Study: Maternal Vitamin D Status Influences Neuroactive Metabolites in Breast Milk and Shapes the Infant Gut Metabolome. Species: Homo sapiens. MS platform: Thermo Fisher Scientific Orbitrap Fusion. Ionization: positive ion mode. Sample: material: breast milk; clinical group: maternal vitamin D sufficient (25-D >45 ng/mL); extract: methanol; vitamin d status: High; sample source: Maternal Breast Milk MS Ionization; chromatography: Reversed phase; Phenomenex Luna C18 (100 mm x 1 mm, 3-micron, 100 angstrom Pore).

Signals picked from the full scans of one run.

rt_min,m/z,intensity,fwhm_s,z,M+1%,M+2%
34.04,637.5011,2.9e4,2,-,-,-
34.04,209.0130,2.6e4,2,-,-,-
34.04,571.4331,2.2e4,3,-,-,-
34.04,158.9861,1.7e4,2,-,-,-
34.04,116.9720,1.2e4,2,-,-,-
34.06,111.0204,1.0e5,4,-,-,-
34.08,325.1129,2.9e4,2,-,-,-
34.09,529.4615,8.2e4,13,1,33,-
34.09,184.9856,3.6e4,2,-,-,-
34.09,604.4857,2.9e4,6,-,-,-
34.09,416.3735,2.0e4,13,1,20,-
34.09,550.6284,1.7e4,3,1,39,-
34.09,577.3954,1.6e4,5,-,-,-
34.09,612.1813,1.6e4,9,1,47,-
34.09,186.9810,1.6e4,3,-,-,-
34.09,207.1241,1.4e4,9,-,-,-
34.09,129.0546,1.3e4,6,-,-,-
34.11,124.0870,7.1e4,2,-,-,-
34.11,115.9641,3.3e4,10,-,-,-
34.11,255.1479,1.2e4,4,-,-,-
34.11,139.9879,1.1e5,2,-,-,-
34.14,124.0870,5.9e4,2,-,-,-
34.17,514.4256,2.9e4,4,-,-,-
34.20,147.9311,5.6e4,2,-,-,-
34.20,343.1236,4.2e4,7,-,-,-
34.20,393.2095,1.4e4,5,-,-,-
34.21,165.9417,1.4e4,13,-,-,-
34.23,147.9311,6.4e4,2,-,-,-
34.24,141.9833,7.4e4,11,-,-,-
34.24,112.0180,1.1e5,5,-,-,-
34.24,144.9821,1.1e5,5,-,-,-
34.24,100.5100,7.1e4,5,-,-,-
34.24,162.0761,4.0e4,5,-,-,-
34.24,325.1130,3.2e4,4,-,-,-
34.24,220.5386,2.5e4,4,-,-,-
34.24,186.9810,2.3e4,7,-,-,-
34.24,411.7973,1.9e4,16,-,-,-
34.24,167.9414,1.5e4,7,-,-,-
34.24,200.9725,1.2e4,8,-,-,-
34.25,389.3455,1.2e4,10,-,-,-
34.27,188.9577,1.1e5,19,-,-,-
34.27,190.9573,1.0e5,19,-,-,-
34.27,147.9311,1.0e5,3,-,-,-
34.27,394.3009,1.0e5,8,-,-,-
34.27,149.9308,8.6e4,7,-,-,-
34.27,365.1055,7.9e4,13,-,-,-
34.27,610.1836,6.0e4,4,-,-,-
34.27,391.2842,5.9e4,4,-,-,-
34.27,643.5870,5.3e4,5,-,-,-
34.27,379.2387,5.2e4,7,2,47,-
34.27,156.9907,5.1e4,12,-,-,-
34.27,115.9641,4.5e4,4,-,-,-
34.27,373.3221,3.7e4,14,-,-,-
34.27,409.2716,3.5e4,14,-,-,-
34.27,209.0130,3.4e4,4,-,-,-
34.27,167.9864,3.2e4,2,-,-,-
34.27,571.4332,2.0e4,4,-,-,-
34.27,221.5363,1.5e4,2,-,-,-
34.27,116.9719,1.4e4,4,-,-,-
34.27,185.9970,1.4e4,4,-,-,-
34.27,239.1489,1.4e4,7,-,-,-
34.27,391.7855,1.3e4,4,-,-,-
34.27,380.7377,1.3e4,9,-,-,-
34.27,143.9809,1.3e4,4,-,-,-
34.27,566.4778,1.3e4,2,-,-,-
34.28,100.5100,5.6e4,2,-,-,-
34.34,112.0180,1.1e5,3,-,-,-
34.34,144.9821,8.4e4,8,-,-,-
34.34,184.9856,6.3e4,3,1,8,-
34.34,162.0761,3.4e4,5,-,-,-
34.34,111.5220,2.6e4,3,-,-,-
34.34,255.1479,2.0e4,3,-,-,-
34.34,132.1019,1.8e4,2,-,-,-
34.34,113.0168,1.7e4,3,-,-,-
34.34,144.0655,1.6e4,2,-,-,-
34.34,160.0968,1.2e4,3,-,-,-
34.35,207.0176,7.1e4,3,-,-,-
34.35,165.9910,5.2e4,5,-,-,-
34.35,603.4826,4.4e4,4,1,43,-
34.35,637.5008,3.1e4,5,-,-,-
34.35,184.0015,3.1e4,5,-,-,-
34.35,116.9719,1.4e4,3,-,-,-
34.36,136.0216,8.6e4,6,-,-,-
34.36,149.9308,6.5e4,13,1,3,-
34.36,593.4749,2.0e4,5,-,-,-
34.36,158.9861,1.6e4,5,-,-,-
34.36,391.7854,1.2e4,5,-,-,-
34.39,203.0811,7.6e4,298,-,-,-
34.42,641.4784,2.0e4,7,-,-,-
34.43,339.3451,3.3e4,6,-,-,-
34.43,514.4254,2.8e4,3,1,37,-
34.43,563.4668,2.2e4,7,-,-,-
34.43,639.5561,1.2e4,3,-,-,-
34.44,603.4826,4.4e4,3,1,43,11
34.44,637.5009,3.6e4,6,1,40,-
34.44,603.4924,3.0e4,4,-,-,-
34.44,612.1814,2.0e4,5,-,-,-
34.44,411.7972,1.6e4,6,-,-,-
34.44,617.4807,1.5e4,6,1,41,-
34.46,136.0216,1.0e5,3,-,-,-
34.46,144.9821,8.6e4,4,-,-,-
34.46,124.0870,7.2e4,8,-,-,-
34.49,100.5100,4.3e4,1,-,-,-
34.50,136.0216,1.0e5,4,-,-,-
34.50,140.9913,1.3e4,3,-,-,-
34.50,595.4055,1.2e4,3,-,-,-
34.51,111.0204,1.1e5,2,-,-,-
34.53,637.5008,4.4e4,2,-,-,-
34.53,115.9641,3.6e4,5,-,-,-
34.53,514.4253,2.8e4,3,-,-,-
34.53,644.5900,1.9e4,3,-,-,-
34.53,615.4649,1.5e4,2,-,-,-
34.58,136.0216,1.1e5,3,-,-,-
34.58,100.5100,4.5e4,3,-,-,-
34.60,136.0216,1.2e5,3,-,-,-
34.60,547.4391,2.2e4,5,-,-,-
34.61,136.0215,8.3e4,1,-,-,-
34.62,141.9833,1.0e5,4,-,-,-
34.62,207.0176,8.0e4,4,-,-,-
34.62,529.4615,6.6e4,3,1,41,6
34.62,165.9910,6.3e4,4,1,9,38
34.62,610.1835,6.0e4,3,1,47,30
34.62,433.2983,4.9e4,4,1,17,13
34.62,637.5007,4.6e4,3,1,45,-
34.62,593.4747,4.6e4,3,1,30,-
34.62,514.4254,3.5e4,3,-,-,-
34.62,563.4666,2.9e4,3,1,35,-
34.62,632.5455,2.7e4,3,1,40,-
34.62,543.9834,2.6e4,3,1,18,-
34.62,641.4780,2.1e4,3,1,52,-
34.62,571.4328,1.9e4,3,-,-,-
34.62,617.4805,1.7e4,4,-,-,-
34.62,577.3951,1.7e4,5,1,37,-
34.62,639.5555,1.6e4,3,-,-,-
34.62,143.9809,1.6e4,5,-,-,-
34.62,588.5194,1.4e4,6,1,40,-
34.62,116.9719,1.3e4,5,-,-,-
34.62,566.4775,1.2e4,4,-,-,-
34.63,409.2715,3.2e4,6,-,-,-
34.63,615.4649,1.5e4,3,1,49,-
34.64,156.9907,5.2e4,6,-,-,-
34.64,184.0016,3.6e4,6,-,-,-
34.64,643.5869,3.2e4,6,-,-,-
34.64,158.9861,2.0e4,6,-,-,-
34.64,636.5227,1.5e4,10,-,-,-
34.64,185.9970,1.3e4,5,-,-,-
34.64,391.7854,1.3e4,3,-,-,-
34.64,389.3455,1.7e4,3,-,-,-
34.68,529.4613,7.0e4,2,-,-,-
34.68,146.9803,6.3e4,5,-,-,-
34.68,603.4824,5.8e4,2,1,56,-
34.68,259.1904,5.5e4,2,1,13,-
34.68,637.5007,5.1e4,2,1,40,-
34.68,593.4747,4.2e4,2,1,43,-
34.68,514.4254,3.8e4,2,1,54,-
34.68,339.3451,3.7e4,2,-,-,-
34.68,411.7973,2.5e4,2,-,-,-
34.68,349.1833,2.0e4,7,-,-,-
34.68,117.9595,1.9e4,6,-,-,-
34.68,571.4328,1.8e4,3,-,-,-
34.68,121.9662,1.6e4,28,-,-,-
34.68,545.9788,1.4e4,2,-,-,-
34.68,595.4055,1.3e4,2,-,-,-
34.68,356.1367,1.3e4,3,-,-,-
34.68,129.0547,1.2e4,2,-,-,-
34.68,112.0180,1.1e5,8,-,-,-
34.68,217.1047,3.4e4,2,-,-,-
34.68,173.0784,1.3e4,11,-,-,-
34.68,326.2159,1.2e4,2,-,-,-
34.74,112.0180,9.4e4,4,-,-,-
34.74,124.0870,6.6e4,3,-,-,-
34.77,100.5100,7.0e4,3,-,-,-
34.77,195.1227,1.4e4,5,-,-,-
34.78,165.9910,6.5e4,5,-,-,-
34.78,115.9641,4.7e4,8,-,-,-
34.82,136.0216,9.1e4,7,-,-,-
34.82,100.0140,1.5e4,2,-,-,-
34.83,124.0870,9.5e4,6,-,-,-
34.83,603.4822,6.7e4,2,-,-,-
34.83,514.4252,3.3e4,4,-,-,-
34.83,563.4665,3.3e4,2,1,30,-
34.83,617.4804,2.0e4,2,-,-,-
34.83,129.0546,1.9e4,4,-,-,-
34.83,639.5553,1.5e4,4,-,-,-
34.83,502.9566,1.4e4,2,-,-,-
34.83,166.0975,1.4e4,26,-,-,-
34.83,615.4646,1.3e4,2,-,-,-
34.83,158.9861,2.6e4,6,-,-,-
34.86,100.5100,9.8e4,3,-,-,-
34.87,100.0138,3.1e4,2,-,-,-
34.87,112.5196,2.6e4,4,-,-,-
34.87,184.0015,1.1e5,3,-,-,-
34.88,529.4611,1.0e5,4,1,40,6
34.88,547.4388,4.2e4,5,1,44,18
34.88,140.9957,3.7e4,2,-,-,-
34.88,339.3450,3.2e4,4,-,-,-
34.88,604.4854,3.1e4,3,-,-,-
34.88,531.4076,1.8e4,2,-,-,-
34.88,371.3003,1.7e4,3,-,-,-
34.88,577.3947,1.7e4,2,-,-,-
34.88,617.4800,1.7e4,3,1,45,-
34.88,346.6797,1.7e4,13,-,-,-
34.88,475.3994,1.6e4,5,1,27,-
34.88,300.2015,1.3e4,6,-,-,-
34.89,117.9595,5.9e4,4,-,-,-
34.90,153.9933,7.8e4,3,-,-,-
34.91,158.9861,1.1e5,3,-,-,-
34.91,143.9809,7.1e4,3,-,-,-
34.91,123.0404,6.5e4,8,1,13,15
34.91,151.0353,2.8e4,9,-,-,-
34.92,202.9961,3.0e4,11,-,-,-
34.93,100.0140,5.7e4,7,-,-,-
34.93,112.5181,3.3e4,13,-,-,-
34.94,143.9968,4.9e4,3,-,-,-
34.94,139.9904,1.5e4,13,-,-,-
34.95,101.0101,1.4e4,4,-,-,-
34.95,370.7534,1.2e4,5,-,-,-
34.95,149.9308,4.8e4,75,-,-,-
34.95,124.9644,3.1e4,15,-,-,-
34.95,253.6491,2.5e4,10,-,-,-
34.95,101.0112,2.1e4,8,-,-,-
34.96,112.5197,8.0e4,13,-,-,-
34.96,143.9968,7.2e4,6,-,-,-
34.96,161.9696,4.8e4,13,-,-,-
34.96,129.0547,4.5e4,6,-,-,-
34.96,102.5356,3.2e4,9,-,-,-
34.96,111.0225,2.5e4,7,-,-,-
34.96,361.7841,1.6e4,9,-,-,-
34.96,112.5165,1.4e4,11,-,-,-
34.97,256.1455,4.1e4,22,-,-,-
34.97,142.9836,3.7e4,14,-,-,-
34.97,160.9837,2.6e4,22,-,-,-
34.97,168.9804,2.3e4,9,-,-,-
34.97,296.7160,2.0e4,8,-,-,-
34.97,338.1638,2.0e4,9,-,-,-
34.97,273.9168,1.9e4,5,-,-,-
34.97,313.7263,1.8e4,7,2,49,-
34.97,291.8895,1.4e4,9,-,-,-
34.97,255.9441,1.2e4,5,-,-,-
34.97,329.2248,1.2e4,5,-,-,-
34.97,358.7250,1.2e4,10,-,-,-
34.98,246.1614,1.2e5,10,2,33,-
34.98,143.9809,1.2e5,11,-,-,-
34.98,140.9617,1.1e5,8,-,-,-
34.98,109.5217,9.5e4,9,-,-,-
34.98,380.2361,6.7e4,13,2,52,-
34.98,143.9589,5.9e4,10,-,-,-
34.98,147.9311,5.2e4,73,-,-,-
34.98,188.9785,3.8e4,11,-,-,-
34.98,142.9911,3.4e4,10,-,-,-
34.98,145.9805,2.9e4,12,-,-,-
34.98,169.9840,2.6e4,15,-,-,-
34.98,270.9195,2.5e4,5,-,-,-
34.98,307.1898,2.5e4,12,-,-,-
34.98,370.2519,2.3e4,9,-,-,-
34.98,119.9571,2.3e4,18,-,-,-
34.98,100.9568,2.2e4,13,-,-,-
34.98,226.1550,2.1e4,5,-,-,-
34.98,327.2133,1.8e4,11,2,53,-
34.98,185.9833,1.5e4,11,-,-,-
34.98,205.6418,1.3e4,6,-,-,-
34.98,288.8922,1.3e4,6,-,-,-
34.98,293.8851,1.3e4,6,-,-,-
34.98,353.1392,1.3e4,14,-,-,-
34.98,282.7003,1.2e4,10,-,-,-
34.98,252.4599,1.2e4,10,-,-,-
34.99,116.9719,9.9e4,15,-,-,-
34.99,140.9957,8.1e4,11,-,-,-
34.99,349.7386,7.0e4,7,2,55,-
34.99,208.0209,4.4e4,13,-,-,-
34.99,118.9674,4.0e4,12,-,-,-
34.99,225.6482,3.2e4,8,2,28,-
34.99,391.7849,2.9e4,11,-,-,-
34.99,157.9885,2.8e4,19,-,-,-
34.99,158.9723,2.6e4,8,-,-,-
34.99,343.2260,2.3e4,12,2,59,-
34.99,357.2265,1.9e4,10,2,48,-
34.99,163.9650,1.8e4,13,-,-,-
34.99,135.9701,1.7e4,24,-,-,-
34.99,377.7394,1.6e4,10,-,-,-
34.99,392.7828,1.5e4,10,2,33,-
34.99,312.7016,1.2e4,12,-,-,-
34.99,137.9985,1.2e4,6,-,-,-
35.00,255.1478,1.0e5,21,2,30,-
35.00,484.9835,7.1e4,12,1,11,-
35.00,100.0140,5.8e4,3,-,-,-
35.00,101.5088,5.4e4,19,-,-,-
35.00,133.9747,4.1e4,30,-,-,-
35.00,114.0166,3.4e4,10,-,-,-
35.00,382.2972,2.6e4,9,2,50,-
35.00,502.9941,2.1e4,15,-,-,-
35.00,313.7099,1.8e4,6,-,-,-
35.00,130.9774,1.7e4,11,-,-,-
35.00,161.0647,1.6e4,8,-,-,-
35.00,187.9843,1.5e4,11,-,-,-
35.00,256.6471,1.2e4,18,-,-,-
35.01,526.0102,9.4e4,16,1,13,-
35.01,326.2155,6.1e4,8,2,31,-
35.01,356.1365,5.4e4,25,1,17,40
35.01,138.9801,4.3e4,14,-,-,-
35.01,411.7967,4.2e4,17,-,-,-
35.01,111.5189,3.6e4,16,-,-,-
35.01,499.9590,3.4e4,18,-,-,-
35.01,184.4855,2.5e4,13,-,-,-
35.01,145.9544,2.2e4,11,-,-,-
35.01,244.0114,2.0e4,20,-,-,-
35.01,389.7848,1.9e4,7,-,-,-
35.01,321.2054,1.8e4,9,2,50,-
35.01,331.9158,1.6e4,25,-,-,-
35.01,140.9755,1.3e4,16,-,-,-
35.01,313.1976,1.3e4,15,2,43,-
35.01,266.9380,1.2e4,18,-,-,-
35.02,318.7101,1.3e4,13,2,50,-
35.02,171.9594,1.3e4,22,-,-,-
35.02,391.7536,1.3e4,9,-,-,-
35.03,175.4802,3.3e4,14,-,-,-
35.03,392.2812,2.1e4,11,-,-,-
35.03,412.7944,1.9e4,12,2,65,-
35.04,100.0139,5.3e4,3,-,-,-
35.04,312.1999,3.2e4,13,-,-,-
35.04,153.9591,1.3e4,21,-,-,-
35.05,182.9618,3.2e4,39,-,-,-
35.05,544.9860,3.2e4,21,-,-,-
35.05,224.9885,2.5e4,31,-,-,-
35.05,412.2982,2.2e4,12,-,-,-
35.05,546.9809,1.6e4,17,-,-,-
35.05,240.9519,1.6e4,15,-,-,-
35.05,207.1240,1.4e4,44,-,-,-
35.05,102.5086,1.4e4,15,-,-,-
35.05,400.7400,1.4e4,10,2,49,-
35.06,129.0547,9.2e4,6,-,-,-
35.06,284.9107,8.4e4,19,-,-,-
35.06,178.9907,5.7e4,29,-,-,-
35.06,354.9318,1.9e4,20,-,-,-
35.06,171.9848,1.4e4,13,-,-,-
35.06,176.9539,1.3e4,18,-,-,-
35.07,286.9061,3.3e4,17,-,-,-
35.07,162.0761,2.8e4,48,-,-,-
35.08,547.9758,1.5e4,19,-,-,-
35.09,220.5385,3.3e4,5,-,-,-
35.09,154.9669,2.7e4,29,-,-,-
35.09,137.9642,1.4e4,28,-,-,-
35.09,285.9107,1.2e4,15,-,-,-
35.09,147.0652,7.0e4,8,-,-,-
35.09,110.0085,4.4e4,18,-,-,-
35.09,125.9642,3.5e4,25,-,-,-
35.09,101.0117,1.9e4,14,-,-,-
35.09,181.9960,1.5e4,12,-,-,-
35.09,172.9907,1.3e4,14,-,-,-
35.09,325.1128,1.2e4,12,-,-,-
35.11,200.9723,1.2e5,95,-,-,-
35.11,371.3261,7.8e4,13,-,-,-
35.11,201.9726,1.6e4,19,-,-,-
35.11,166.9907,1.4e4,17,-,-,-
35.11,502.9562,8.1e4,21,1,13,37
35.11,119.0137,4.8e4,20,-,-,-
35.11,130.5217,2.7e4,13,-,-,-
35.11,193.0064,1.4e4,28,-,-,-
35.12,545.9783,8.3e4,20,-,-,-
35.12,121.9662,5.6e4,18,-,-,-
35.12,643.5862,3.6e4,15,1,42,-
35.12,150.9958,2.4e4,24,-,-,-
35.12,166.9830,1.6e4,19,-,-,-
35.13,217.1046,3.3e4,27,-,-,-
35.13,371.3367,2.8e4,10,-,-,-
35.13,142.9668,2.3e4,34,-,-,-
35.13,149.9880,2.0e4,30,-,-,-
35.13,189.9798,1.6e4,12,-,-,-
35.13,283.1750,1.5e4,63,-,-,-
35.13,103.9557,1.5e4,13,-,-,-
35.13,419.1505,1.3e4,16,-,-,-
35.13,451.1555,1.3e4,17,-,-,-
35.13,221.9939,1.3e4,19,-,-,-
35.14,124.0870,1.1e5,35,-,-,-
35.14,195.9935,1.1e5,21,-,-,-
35.14,126.9721,7.8e4,52,-,-,-
35.14,167.9986,5.6e4,38,-,-,-
35.14,123.9644,2.5e4,18,-,-,-
35.14,196.9936,1.3e4,16,-,-,-
35.14,300.2016,1.2e4,64,-,-,-
35.16,181.9778,1.3e4,19,-,-,-
35.17,140.9513,3.7e4,31,-,-,-
35.17,371.2924,2.3e4,2,-,-,-
35.17,166.9544,1.5e4,18,-,-,-
35.17,517.0002,1.2e4,22,-,-,-
35.24,216.0866,1.6e4,38,-,-,-
35.24,369.3189,1.2e4,4,-,-,-
35.27,390.2834,2.2e4,17,-,-,-
35.27,371.2966,2.6e4,6,-,-,-
35.27,427.3609,1.3e4,116,-,-,-
35.29,371.3482,1.3e4,20,-,-,-
35.31,132.0037,1.7e4,58,-,-,-
35.33,150.0142,2.3e4,78,-,-,-
35.34,344.2279,1.3e4,61,-,-,-
35.36,371.3285,1.0e5,3,1,16,-
35.36,371.3648,1.8e4,12,-,-,-
35.38,188.9576,5.0e4,36,-,-,-
35.38,371.2935,2.8e4,6,-,-,-
35.38,173.0302,1.7e4,65,-,-,-
35.40,110.5218,2.3e4,8,-,-,-
